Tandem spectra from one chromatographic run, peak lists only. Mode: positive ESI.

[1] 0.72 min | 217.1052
VS (70-100%): 217.1035
M (10-30%): 113.9643
W (0-10%): 203.9363 188.1143 207.0158 133.9158 211.0118 145.1008 144.0798 165.9546 210.8822 176.9877 148.9920 110.9030 97.0622

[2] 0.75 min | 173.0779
VS (70-100%): 173.0763
M (10-30%): 84.9594 149.9394 162.0504 87.0775 108.0869 167.9543 155.1033 130.9648
W (0-10%): 140.0316 162.0022 120.9705 167.0368 150.0093

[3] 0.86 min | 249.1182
VS (70-100%): 249.1191
M (10-30%): 161.0620 139.0443 207.1000 226.9549 207.0604
W (0-10%): 185.9313 218.1068 137.0138 204.1040 145.9287 224.9205 233.0704 105.0677 201.0776 92.0549 187.0445 189.9038

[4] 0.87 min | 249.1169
VS (70-100%): 249.1198
M (10-30%): 220.7436
W (0-10%): 196.0810 155.0257 218.1016 203.9350 163.0263 225.0642 134.9624 224.9265 89.0388 145.8981 181.0404 165.9702

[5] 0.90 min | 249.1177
VS (70-100%): 249.1170
M (10-30%): 145.0199 163.0290 189.0513 155.9751 184.9117
W (0-10%): 181.0276 145.0701 91.0517 147.0205 165.9129 157.0094 133.1003 201.9455 216.9678 124.9905

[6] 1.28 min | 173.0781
VS (70-100%): 173.0807
M (10-30%): 150.0150 131.9282 148.9742
W (0-10%): 167.9690 131.9994 132.9640 159.9633 102.9694 154.9743 155.9503 109.1047

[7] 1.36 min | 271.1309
VS (70-100%): 271.1297
M (10-30%): 227.1058 225.0652 251.0741
W (0-10%): 87.0461 253.0922 186.9350 84.9617 174.9047 248.0603 151.1131 245.8893 177.0076 188.8737 247.0283 171.1232 205.0926 186.0147

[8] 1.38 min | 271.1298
VS (70-100%): 271.1293
M (10-30%): 251.0806 207.0573 116.9331 227.0986
W (0-10%): 181.0409 183.0781 197.0826 163.0280 161.0598 89.0615 234.0578 155.9746 221.0332 206.0155 186.9992 258.1742 99.9870

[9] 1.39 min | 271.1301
VS (70-100%): 271.1341
M (10-30%): 247.0197 229.2163 168.0329 225.0649 84.9597 265.0417 93.0700 165.9768 233.0599 163.0310 207.0541 214.9256 220.8840 231.0550 237.0227 119.0035 205.1259

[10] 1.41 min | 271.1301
VS (70-100%): 271.1299
M (10-30%): 152.0600 241.1556 205.0922 233.0708 181.0413 215.0554 163.0261 227.1008 123.1127 145.0318 185.1351 228.8517 264.9200 247.0246 253.0775 256.9099 256.1610

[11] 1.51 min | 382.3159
VS (70-100%): 183.1489
S (30-70%): 156.1404
M (10-30%): 157.1422
W (0-10%): 380.1733 331.2173 184.1512 255.1687 357.8226 293.1910 359.8562 98.0953 269.1235 323.2185 231.0217 226.9797 346.8083 332.0723 224.1723

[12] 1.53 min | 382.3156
VS (70-100%): 183.1487
M (10-30%): 156.1400 293.1906 331.2180
W (0-10%): 178.9680 167.0538 199.1354 185.1156 205.1341 293.1492 380.2123 89.0593 168.9902 304.0904 357.2046 292.0556

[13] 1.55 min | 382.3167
VS (70-100%): 183.1474
S (30-70%): 156.1386
M (10-30%): 279.7000 157.0075
W (0-10%): 237.9066 211.1265 346.8486 309.1003 284.8326 336.1680 128.0617 234.8484 360.2444 359.2539 185.1608 269.0829 169.9984 277.9047

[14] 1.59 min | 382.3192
VS (70-100%): 183.1486
S (30-70%): 156.1366
W (0-10%): 184.1367 379.8676 170.0955 293.1416 83.0481 216.0640 254.9245 188.0132 206.1279 238.0161 211.0838 224.8668 337.1720 331.2088 230.1029

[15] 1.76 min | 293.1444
VS (70-100%): 293.1449
S (30-70%): 277.0917
M (10-30%): 113.0401 129.0679 81.0708 161.0581 154.0590 153.0526 134.9681 290.1373 128.9647 252.0870 250.1217 251.0750 174.0739 237.0957 254.9303 165.0322

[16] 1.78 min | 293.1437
VS (70-100%): 293.1455
S (30-70%): 207.0520 249.1355 183.0774
M (10-30%): 163.0295 271.1282 89.0611 161.0562 278.9895 233.0709 277.1909 181.0427 259.8202 148.0566 251.0760 131.0719 104.9858 107.0520

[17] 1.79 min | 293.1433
VS (70-100%): 293.1461
M (10-30%): 251.0786 277.0926 181.0353 207.0548
W (0-10%): 189.0428 271.1340 183.0779 124.9960 81.0321 221.1535 105.0190 135.0472 119.0018 269.0209 204.9200 87.0424 164.9132

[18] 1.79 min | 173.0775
VS (70-100%): 173.0761
M (10-30%): 84.9569 161.0842 150.0141 149.9389 167.9491 117.0928 158.0642 155.9749
W (0-10%): 112.9734 131.9298 121.0202

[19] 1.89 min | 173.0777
VS (70-100%): 173.0786
M (10-30%): 149.9409 84.9600
W (0-10%): 161.0796 95.0832 161.0652 90.9009 150.0738 85.9445 138.9931 156.0347 168.9530 137.0877 150.0139 96.9350

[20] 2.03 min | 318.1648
VS (70-100%): 318.1643
S (30-70%): 133.0900
M (10-30%): 107.0711 226.0421 283.1662 89.0569 179.0021 102.0683 211.2171 200.8565 239.9147 249.8373 272.0915 124.0795 245.1112 192.9059 240.1012 277.9006

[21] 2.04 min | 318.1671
VS (70-100%): 318.1637
M (10-30%): 133.0833 262.1358 307.8715
W (0-10%): 167.1411 123.1175 162.9717 316.2770 299.2531 232.1316 259.0687 148.9834 141.9565 230.8943 155.0973 116.0396 316.1925 114.0672

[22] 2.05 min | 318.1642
VS (70-100%): 133.0558 141.9589 89.0596 283.9392 284.0279 116.0641 123.1173
S (30-70%): 210.9240 231.1847 171.0820 231.0836 267.0578 231.0215 256.1376 81.0336 102.9731 290.1284 299.1711

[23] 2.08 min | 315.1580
VS (70-100%): 315.1587
M (10-30%): 177.1167 207.0559 313.1651 205.0375 152.0620 124.0855 235.0768 313.0996 126.9829 179.0176
W (0-10%): 181.0406 145.0167 175.0990 186.1038 265.9485 119.0038 263.9155

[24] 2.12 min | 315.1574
VS (70-100%): 315.1576
W (0-10%): 251.0817 252.0834 89.0587 133.0858 207.1577 196.0906 152.0612 111.0731 166.0907 238.0586 118.9946 253.0981 254.0820 220.1268 183.0789 233.0824 220.0983

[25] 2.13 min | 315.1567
VS (70-100%): 315.1583
M (10-30%): 207.0563 223.0810 233.0614 89.0595
W (0-10%): 161.0617 163.0274 290.7451 277.0893 188.1158 165.9950 137.0113 174.0449 251.0734 313.1623 150.0076 80.0560 159.0483

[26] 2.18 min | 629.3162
VS (70-100%): 627.3173
S (30-70%): 629.3141
M (10-30%): 569.3110
W (0-10%): 570.3187

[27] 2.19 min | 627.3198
VS (70-100%): 627.3202
M (10-30%): 569.3173
W (0-10%): 570.3149 407.1833 607.2712 133.0823 625.7103 625.3167 388.7502 356.8222 559.3827 221.1426 315.0474 492.5421 214.8720 345.1570 474.6995 341.1773

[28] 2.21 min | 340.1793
VS (70-100%): 340.1794
M (10-30%): 133.0874
W (0-10%): 133.0623 234.0820 124.0786 206.1300 297.0872 338.1499 135.0219 212.0461 291.9550 211.0968 215.0222 218.0969 182.0839 338.1753 266.1175 310.2717

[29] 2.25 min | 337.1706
VS (70-100%): 337.1717
S (30-70%): 89.0576
M (10-30%): 133.0834 207.0558 233.0658 151.0650 144.0746 283.1773 335.1625 251.0729 227.0719 314.1452 205.0895
W (0-10%): 233.1139 123.1122 177.1098 240.8670 151.9849

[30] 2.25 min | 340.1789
VS (70-100%): 340.1788
W (0-10%): 338.1751 109.0617 257.0829 97.0990 91.0691 244.9939 267.8496 90.0679 107.0734 237.1125 283.1711 163.1131 208.0626 272.8680 249.8597 133.0848 142.0431

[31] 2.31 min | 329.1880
VS (70-100%): 89.0576
S (30-70%): 177.1117 133.0845 166.0898 144.0752
M (10-30%): 134.0871 327.2114 221.1345 142.0892 87.0418 198.9485 124.0811 283.0695 257.1263 189.1159 178.1308 90.0607
W (0-10%): 284.1757

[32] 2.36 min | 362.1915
VS (70-100%): 362.1929
W (0-10%): 89.0601 133.0859 177.1135 359.6783 189.1050 166.0891 119.0013 144.0751 360.1797 221.1370 251.0803 353.7678 339.2228 360.6865 168.9426 283.8338 295.1100

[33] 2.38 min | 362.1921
VS (70-100%): 362.1924
M (10-30%): 89.0581
W (0-10%): 133.0847 360.1891 177.1104 80.0561 359.6887 360.6898 167.0859 144.0760 164.1021 90.0620 102.0664 257.9575 188.1140 230.1449 287.1200 241.0999

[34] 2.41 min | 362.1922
VS (70-100%): 362.1912
S (30-70%): 89.0596
M (10-30%): 133.0874 102.0680 177.1119
W (0-10%): 80.0532 146.0933 87.0428 144.0782 359.6839 360.1829 142.0894 124.0835 175.0771 168.1094 207.1032 80.0725 99.0432

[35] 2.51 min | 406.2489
VS (70-100%): 89.0586 133.0853
M (10-30%): 80.0541 155.0993 177.1117 166.0883 102.0673 124.0805 131.0685
W (0-10%): 404.2086 87.0414 134.0889 349.0240 403.7094 186.1288

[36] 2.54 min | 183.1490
VS (70-100%): 183.1508 159.9686 156.1358
S (30-70%): 131.9757 113.9605
M (10-30%): 97.9656 141.9533 115.9770 164.0966 161.1007 177.9730
W (0-10%): 136.9601 125.0977 140.9515 124.1200 126.9210 150.9896 160.9572

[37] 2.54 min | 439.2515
VS (70-100%): 89.0595 133.0858
S (30-70%): 177.1122 144.0765
M (10-30%): 166.0879 80.0536 232.1296
W (0-10%): 188.1078 134.0886 437.2258 221.1400 124.0784 264.1444 87.0477 180.0047 308.1258 138.0300 349.1708

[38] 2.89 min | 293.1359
VS (70-100%): 293.1362
M (10-30%): 233.1109 143.1035 168.0991
W (0-10%): 142.0735 234.1107 176.1436 84.0781 242.1336 144.1058 195.2079 291.1322 86.0967 169.1051 211.1340 213.0597 80.0570 89.0576

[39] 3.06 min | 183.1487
VS (70-100%): 156.1372
S (30-70%): 183.1510 159.9704
M (10-30%): 141.9598 104.0662 131.9730 177.0213 84.9579
W (0-10%): 100.9423 160.9698 74.9516 177.9808 113.9617

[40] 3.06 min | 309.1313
VS (70-100%): 107.0843 128.0139
S (30-70%): 248.2040 294.0764 159.0942 271.2494 81.0665 199.9885 274.1046 89.0574 307.2035 136.0398 235.0814 287.1275 80.9494 249.1047 121.1010 117.0928

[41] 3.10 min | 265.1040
VS (70-100%): 265.1041
M (10-30%): 232.1215 199.0106 169.0202 135.1171 263.1563 237.1703
W (0-10%): 263.0973 107.0719 230.0339 246.1653 84.0781 247.0812 205.0429 136.1191 93.0684

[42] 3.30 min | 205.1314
VS (70-100%): 205.1277
M (10-30%): 178.1262 123.0794 123.1157

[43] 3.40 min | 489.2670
VS (70-100%): 489.2662
M (10-30%): 171.1373
W (0-10%): 431.2593 177.1112 487.3378 247.1633 117.0653 227.0562 105.0726 442.6727 373.2770 205.1064 95.0844 144.0710 363.1593 147.1200 187.1428 279.2149

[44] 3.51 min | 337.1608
VS (70-100%): 337.1596
M (10-30%): 277.1471 197.0273 156.0708 121.0264
W (0-10%): 171.1311 161.0600 299.2260 135.1190 217.1533 240.7396 310.1192 240.1895 121.1013 286.0752 236.1509 116.0577 335.2692

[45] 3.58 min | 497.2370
VS (70-100%): 497.2379 495.2581
M (10-30%): 437.2151 435.2296 119.0838
W (0-10%): 175.1459 95.0872 101.0587 438.2117 133.1037 377.1943 91.0531 93.0686 177.1124 171.1362 121.1003 134.1034 104.0709

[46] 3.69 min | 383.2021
VS (70-100%): 383.2020
M (10-30%): 107.0839
W (0-10%): 323.1914 142.0835 252.1894 185.1124 279.1633 135.0048 171.1357 230.1928 247.2420 381.3145 159.1175 186.0826 213.0365 324.1827 290.8563 363.2953

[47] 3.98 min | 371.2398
VS (70-100%): 371.2421
M (10-30%): 268.2682
W (0-10%): 369.1616 189.1654 237.1276 101.0595 179.1079 121.1052 269.2611 253.1008 95.0851 183.0740 135.1226 109.0981 127.1103 335.2005 189.1254 326.1852

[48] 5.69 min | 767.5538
VS (70-100%): 309.2794
M (10-30%): 310.2827 133.0855
W (0-10%): 89.0591 177.1120

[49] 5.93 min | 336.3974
VS (70-100%): 336.3977 224.2242
M (10-30%): 195.1716 225.2279
W (0-10%): 150.1552 194.1646 152.1725

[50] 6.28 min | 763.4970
VS (70-100%): 761.5014
S (30-70%): 763.4960
W (0-10%): 759.4899 760.4933

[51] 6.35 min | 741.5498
VS (70-100%): 311.2953
M (10-30%): 227.2007 171.1384 312.2981
W (0-10%): 681.5131 133.0859 172.1415 89.0574

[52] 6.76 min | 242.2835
VS (70-100%): 240.4470 115.0684
S (30-70%): 203.1220

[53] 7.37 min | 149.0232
VS (70-100%): 149.0228
M (10-30%): 121.0310
W (0-10%): 111.0434

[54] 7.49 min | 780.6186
VS (70-100%): 780.6221
S (30-70%): 227.2013
W (0-10%): 228.2029 171.1395 255.2304 199.1703 776.5247 95.0840

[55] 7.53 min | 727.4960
VS (70-100%): 727.4963
M (10-30%): 501.3033
W (0-10%): 227.1986 427.4262 502.3076 319.1347 95.0826 175.1359 724.5583 309.2790 723.5385 725.1796 724.8269 81.0686 121.1023 117.0887 228.2072 725.5435

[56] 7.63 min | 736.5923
VS (70-100%): 736.5917
S (30-70%): 227.1999
W (0-10%): 199.1712 228.2023 311.2896 255.2330 367.3546 173.1516 283.2688 734.4801 175.1331 733.4636 117.0901 184.0685 115.1088 256.2364 143.1046

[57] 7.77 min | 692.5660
VS (70-100%): 692.5670
S (30-70%): 227.1998
M (10-30%): 311.2953
W (0-10%): 228.2004 143.1075 117.0910 255.2281 312.2915 552.5221 689.4725 283.2623 313.2719 171.1364

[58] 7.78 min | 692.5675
VS (70-100%): 692.5663
S (30-70%): 227.2016
W (0-10%): 143.1063 311.2936 228.2016 689.4630 283.2639 255.2313 309.2810 414.2942 391.2560 312.3016 689.9631

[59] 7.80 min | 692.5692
VS (70-100%): 692.5689
S (30-70%): 227.1996
M (10-30%): 283.2657 311.2906 690.4657 199.1665
W (0-10%): 552.5510 233.1710 255.2294 312.3021 689.4570 171.1351 228.2051 213.1815 209.1284 86.1040 291.7868 672.1656

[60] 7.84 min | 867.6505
VS (70-100%): 255.2314 227.2004
M (10-30%): 256.2350 228.2036
W (0-10%): 98.9843 171.1387 311.2942

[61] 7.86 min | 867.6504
VS (70-100%): 255.2323 227.2007
M (10-30%): 98.9827 256.2354 228.2040
W (0-10%): 199.1691 283.2632 435.3622

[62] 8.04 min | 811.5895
VS (70-100%): 811.5890
W (0-10%): 808.6490 199.1681 309.2811 310.2834 200.1717 807.6393 809.6516 311.2866 255.2330 421.4086 171.1397 529.3342 227.2017 352.1779 130.0736

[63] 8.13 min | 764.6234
VS (70-100%): 764.6246
M (10-30%): 255.2331 227.2014
W (0-10%): 199.1692 228.2054 309.2723 283.2608 256.2337 311.2865 762.6049 171.1370 200.1684 198.7659

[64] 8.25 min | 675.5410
VS (70-100%): 255.2321 227.2008
M (10-30%): 256.2352 228.2037

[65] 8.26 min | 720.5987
VS (70-100%): 720.5986
M (10-30%): 227.1994 255.2321
W (0-10%): 311.2906 171.1382 717.5320 228.1995 256.2360 117.0860 345.1776 255.1217 312.2963

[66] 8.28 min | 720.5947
VS (70-100%): 720.5978
M (10-30%): 227.2011 255.2310
W (0-10%): 309.2781 256.2355 345.1787 199.1678 310.2854 495.2569 395.3901 133.0841 228.1905 299.2662 171.1382 717.5134 623.5770 251.2760 346.1923

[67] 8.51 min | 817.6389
VS (70-100%): 227.2002 309.2784
S (30-70%): 813.6055 814.6086
M (10-30%): 310.2813 228.2034
W (0-10%): 815.6114

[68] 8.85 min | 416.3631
VS (70-100%): 151.0752 416.3639
M (10-30%): 191.1054 177.0898 150.0665
W (0-10%): 123.0794 152.0784 205.1213

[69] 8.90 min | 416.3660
VS (70-100%): 151.0753 416.3652
M (10-30%): 191.1069 177.0912 150.0667 205.1216
W (0-10%): 152.0790 123.0799

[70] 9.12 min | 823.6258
VS (70-100%): 823.6271
S (30-70%): 820.6882
M (10-30%): 821.6902
W (0-10%): 255.2320 227.1990 309.2784 256.2336 311.2950 819.6742 310.2805

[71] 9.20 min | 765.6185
VS (70-100%): 765.6218
W (0-10%): 311.2943 625.4218 762.6060 87.0454 283.2519 609.4278 309.2843

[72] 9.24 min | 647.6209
VS (70-100%): 647.6196
M (10-30%): 291.1875 147.1534 347.2664 235.1091
W (0-10%): 441.3981 161.1749 119.1140 385.3199 442.4075 159.0636 236.1176 141.0409 99.0096 311.3818 117.0984 329.2463 227.2589

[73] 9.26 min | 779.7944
VS (70-100%): 779.7946
S (30-70%): 776.8522
M (10-30%): 777.8530
W (0-10%): 311.3722 227.2564 310.3625 255.2978 256.2968 284.3409

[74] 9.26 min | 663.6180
VS (70-100%): 439.3122 495.3887 607.5430 663.6198
S (30-70%): 327.1591 383.2355 496.3942
M (10-30%): 551.4677 440.3156 251.1092 608.5479 328.1618 384.2396
W (0-10%): 307.1850 552.4653 252.1139 497.3970 147.1533

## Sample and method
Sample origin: Homo sapiens
Acquired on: maXis
Study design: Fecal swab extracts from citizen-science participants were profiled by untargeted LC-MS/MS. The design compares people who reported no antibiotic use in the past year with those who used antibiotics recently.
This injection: extract: 90% ethanol; material: feces (swab extract); method: RP C18 LC-MS/MS positive, maXis qTOF
Title: AMG 500 antibiotics 09222016
